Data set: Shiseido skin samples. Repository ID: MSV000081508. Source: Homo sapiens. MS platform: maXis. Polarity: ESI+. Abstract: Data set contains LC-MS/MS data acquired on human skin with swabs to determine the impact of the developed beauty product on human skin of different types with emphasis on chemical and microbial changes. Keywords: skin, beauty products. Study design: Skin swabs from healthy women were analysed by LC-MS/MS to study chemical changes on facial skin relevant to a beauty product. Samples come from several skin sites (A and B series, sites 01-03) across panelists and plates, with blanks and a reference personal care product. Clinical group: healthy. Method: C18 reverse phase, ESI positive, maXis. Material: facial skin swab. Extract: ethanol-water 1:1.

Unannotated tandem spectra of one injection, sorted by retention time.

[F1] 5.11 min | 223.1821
{"peaks": [[85.1017, 100], [114.1014, 52], [130.0938, 53], [142.0845, 48], [147.9436, 13], [158.0930, 48]]}

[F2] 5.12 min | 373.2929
{"peaks": [[254.2467, 100], [255.2494, 18]]}

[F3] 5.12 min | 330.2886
{"peaks": [[137.1306, 6], [212.2014, 7], [228.2271, 8], [254.2462, 19], [255.2552, 19], [256.8861, 6], [262.8613, 12], [264.2739, 6], [276.2683, 14], [276.9064, 6], [285.0190, 7], [290.1035, 12], [292.9954, 9], [294.2303, 5], [294.2822, 100], [294.3200, 15], [295.2842, 32], [311.9193, 10], [312.2522, 19], [312.2824, 11], [313.2946, 13]]}

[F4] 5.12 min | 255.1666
{"peaks": [[85.0974, 44], [110.0924, 15], [111.1173, 75], [114.1067, 100], [128.1042, 17], [149.1144, 49], [158.0913, 80], [167.0811, 65], [197.0944, 49], [224.1376, 65], [235.1229, 13], [236.1056, 93], [236.9345, 56], [236.9513, 48], [238.1024, 61], [249.1563, 51]]}

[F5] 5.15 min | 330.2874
{"peaks": [[229.1109, 7], [240.8647, 6], [250.8737, 11], [254.2488, 100], [255.2432, 16], [256.7832, 3], [262.8919, 6], [264.2758, 12], [274.8848, 6], [294.2044, 7], [294.2758, 17], [295.2891, 13], [312.2249, 10], [312.2461, 12], [312.2900, 5], [321.3870, 14], [327.8409, 8]]}

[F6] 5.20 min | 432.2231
{"peaks": [[91.0521, 5], [103.0729, 8], [107.0819, 9], [119.0855, 100], [120.0870, 12], [129.0531, 3], [133.0685, 4], [133.0847, 6], [135.0810, 22], [161.0807, 4], [177.1150, 4], [236.0845, 5], [251.0852, 4], [254.2498, 8], [281.1432, 11], [298.2711, 22], [328.3622, 4], [338.8815, 3], [367.1476, 11], [370.2877, 4], [415.2111, 51], [416.2109, 10]]}

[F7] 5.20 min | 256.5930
{"peaks": [[107.0859, 14], [110.9749, 23], [126.9431, 17], [128.9852, 18], [133.0556, 19], [135.0835, 45], [140.9839, 17], [158.9948, 39], [160.0471, 25], [169.0518, 51], [172.0799, 17], [178.0508, 21], [185.0094, 24], [195.0575, 21], [214.0755, 19], [221.9260, 27], [234.9509, 20], [236.0885, 37], [245.0928, 100], [251.0531, 29], [253.1487, 36], [254.0968, 73]]}

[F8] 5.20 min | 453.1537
{"peaks": [[87.0794, 27], [90.0647, 30], [103.0569, 21], [103.0743, 100], [131.0689, 24], [131.1087, 27], [132.1015, 29], [159.0274, 33], [191.1237, 40], [203.0578, 26], [219.1034, 24], [251.0843, 26], [254.1347, 31], [265.1024, 25], [275.1633, 23], [286.8454, 28], [334.6945, 35], [345.1706, 20], [393.2339, 21], [398.0089, 21], [417.3269, 22], [435.8354, 22]]}

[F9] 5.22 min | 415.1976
{"peaks": [[119.0849, 100], [119.1094, 3], [120.0870, 18], [135.0802, 17], [162.0974, 5], [193.1580, 3], [221.1387, 5], [265.0898, 3], [281.1396, 4], [288.0402, 4], [312.8299, 4], [318.8856, 4], [327.8843, 4], [342.3848, 3], [365.7030, 4], [368.8734, 3], [384.0806, 3], [397.2555, 3]]}

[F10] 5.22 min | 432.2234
{"peaks": [[89.0595, 31], [117.0916, 18], [119.0859, 100], [129.0576, 18], [133.0851, 22], [135.0837, 20], [147.0985, 21], [191.1262, 40], [224.1319, 18], [229.1238, 20], [245.9683, 18], [249.0350, 22], [263.1635, 19], [280.1289, 17], [282.1434, 18], [298.2733, 86], [339.2203, 21], [376.8514, 19], [399.1121, 21], [401.7240, 20], [402.0129, 18], [415.2063, 56]]}

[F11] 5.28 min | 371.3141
{"peaks": [[254.2462, 3], [268.2621, 100], [269.2672, 17]]}

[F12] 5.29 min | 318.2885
{"peaks": [[107.0559, 24], [123.1190, 28], [130.0434, 15], [133.0646, 16], [204.0755, 25], [222.8871, 24], [222.9168, 26], [223.9236, 18], [232.9342, 42], [238.2500, 20], [263.2506, 17], [263.8743, 21], [269.9210, 34], [273.0612, 23], [282.2762, 47], [283.2855, 18], [287.0860, 23], [299.1590, 16], [299.2422, 15], [300.2916, 59], [303.9114, 22], [316.3165, 100]]}

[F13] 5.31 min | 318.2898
{"peaks": [[88.0337, 21], [100.0742, 29], [121.1218, 36], [168.0520, 23], [185.0839, 33], [202.1006, 17], [238.2637, 25], [241.9370, 37], [245.1555, 23], [257.0657, 18], [257.1498, 26], [258.1418, 16], [265.2561, 42], [272.2938, 19], [282.2780, 23], [283.2747, 37], [290.9680, 26], [297.1424, 38], [299.9033, 27], [300.2897, 29], [300.8809, 19], [316.3234, 100]]}

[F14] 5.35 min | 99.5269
{"peaks": [[88.0230, 57], [96.9923, 31], [97.0285, 100], [97.1258, 4]]}

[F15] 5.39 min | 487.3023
{"peaks": [[87.0430, 31], [89.0578, 42], [101.0596, 21], [103.0748, 59], [109.0765, 13], [117.0901, 100], [133.0858, 65], [146.0931, 14], [147.1029, 58], [177.1100, 39], [182.1177, 12], [189.1181, 13], [191.1287, 42], [211.7715, 14], [223.1405, 13], [235.1491, 15], [239.1455, 16], [329.2052, 15], [331.1634, 13], [422.2419, 16], [431.9149, 12], [485.0771, 16]]}

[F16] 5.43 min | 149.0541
{"peaks": [[105.0321, 100], [106.0334, 61]]}

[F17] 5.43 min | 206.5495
{"peaks": [[105.0346, 100], [105.0577, 8], [106.0378, 25], [160.9907, 35], [161.9927, 15], [178.9965, 11], [195.0470, 32], [197.0192, 17]]}

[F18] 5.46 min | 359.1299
{"peaks": [[145.1067, 12], [149.0382, 10], [149.0609, 12], [154.9287, 10], [172.9480, 12], [183.9344, 14], [190.9520, 14], [195.1733, 13], [208.9649, 13], [226.2195, 20], [255.2320, 19], [260.9034, 11], [313.8769, 12], [319.1483, 12], [323.1399, 13], [323.2314, 25], [332.2354, 11], [338.6784, 11], [339.9395, 11], [341.1320, 100], [342.1324, 16], [352.1567, 13]]}

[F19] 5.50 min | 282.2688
{"peaks": [[96.0787, 44], [182.1850, 42], [205.9325, 50], [221.0640, 21], [235.1352, 51], [243.1360, 36], [245.8920, 50], [247.8719, 27], [252.2702, 100], [252.9170, 41], [253.2712, 27], [264.2648, 66], [265.2675, 27]]}

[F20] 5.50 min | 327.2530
{"peaks": [[95.0144, 18], [95.0800, 12], [142.9378, 14], [226.2169, 100], [226.2759, 10], [227.2210, 18], [231.0497, 10], [235.2052, 8], [246.0775, 16], [299.2766, 12], [300.2862, 6], [307.8960, 10], [308.9156, 9], [309.1211, 8], [311.1274, 3], [325.0439, 7], [325.1340, 13]]}

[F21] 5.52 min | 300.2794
{"peaks": [[252.2709, 4], [264.2672, 5], [282.2781, 100], [283.2832, 16]]}

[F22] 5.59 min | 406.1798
{"peaks": [[103.0741, 4], [195.9882, 3], [232.9232, 4], [235.1109, 3], [266.9213, 4], [268.2652, 8], [269.1701, 5], [269.2605, 8], [287.1543, 5], [303.1923, 4], [313.1432, 4], [336.8618, 4], [351.1292, 5], [366.1967, 4], [368.8966, 3], [388.1837, 100], [388.6852, 3], [388.8924, 5], [389.1849, 21], [390.1841, 5], [390.2266, 4], [404.2889, 4]]}

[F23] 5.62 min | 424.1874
{"peaks": [[115.0739, 9], [195.0701, 4], [320.2949, 5], [320.8958, 6], [321.3034, 4], [329.8734, 5], [360.8618, 3], [365.8584, 4], [368.8647, 3], [388.1858, 20], [389.1700, 3], [389.2120, 4], [394.2817, 4], [403.9554, 3], [405.1679, 10], [406.1945, 100], [407.1983, 20], [408.1927, 12], [422.2669, 4], [422.2947, 3]]}

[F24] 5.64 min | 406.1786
{"peaks": [[179.0412, 7], [196.9070, 7], [217.1131, 11], [232.0019, 7], [232.9370, 8], [259.9770, 7], [271.0750, 7], [271.2439, 7], [291.1592, 9], [316.8614, 6], [319.1485, 9], [324.2125, 7], [332.8533, 8], [341.2062, 8], [381.9927, 6], [387.1471, 14], [388.1809, 100], [388.8897, 7], [389.1815, 18], [390.1780, 8], [397.1222, 9], [402.1897, 7]]}

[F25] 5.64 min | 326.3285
{"peaks": [[115.0420, 75], [193.0295, 74], [223.8209, 18], [242.1170, 45], [245.0677, 86], [261.8531, 58], [267.2074, 100], [272.8898, 62], [281.9405, 43], [282.1128, 80], [290.8977, 59], [298.9056, 76], [301.8945, 63], [308.9106, 39], [312.9928, 49], [324.3124, 17]]}

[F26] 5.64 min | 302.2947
{"peaks": [[95.0844, 22], [109.1010, 29], [229.1163, 27], [235.0554, 12], [240.1009, 18], [254.1492, 26], [254.2818, 54], [266.2921, 29], [283.2831, 17], [284.2967, 100], [284.3238, 28], [285.2924, 52], [291.9156, 27]]}

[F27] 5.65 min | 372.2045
{"peaks": [[84.9547, 28], [103.0742, 38], [161.0269, 37], [162.0200, 75], [164.0129, 39], [211.0646, 32], [211.2046, 23], [212.9748, 28], [218.0943, 40], [268.2656, 100], [268.8285, 14], [269.2791, 31], [303.1900, 23], [312.1984, 16], [315.8364, 27], [317.1536, 17], [319.8154, 35], [321.1545, 40], [331.2120, 24], [356.1457, 23], [363.8886, 38], [369.7156, 39]]}

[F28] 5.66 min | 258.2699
{"peaks": [[167.0766, 7], [197.1123, 6], [201.1241, 5], [240.2623, 11], [256.2975, 100]]}

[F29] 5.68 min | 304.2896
{"peaks": [[91.0542, 39], [212.2366, 100], [221.8715, 7], [265.8857, 5], [291.9186, 6]]}

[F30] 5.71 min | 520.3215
{"peaks": [[89.0575, 18], [102.0643, 17], [104.1104, 28], [115.0731, 15], [124.0816, 13], [129.0903, 12], [133.0848, 36], [146.0935, 12], [161.1191, 13], [166.0634, 13], [167.1147, 12], [177.1116, 53], [184.0740, 100], [186.0774, 14], [221.1386, 15], [221.1636, 12], [312.9709, 13], [325.1296, 12], [349.8928, 15], [507.4999, 40], [510.7549, 14], [518.3824, 16]]}
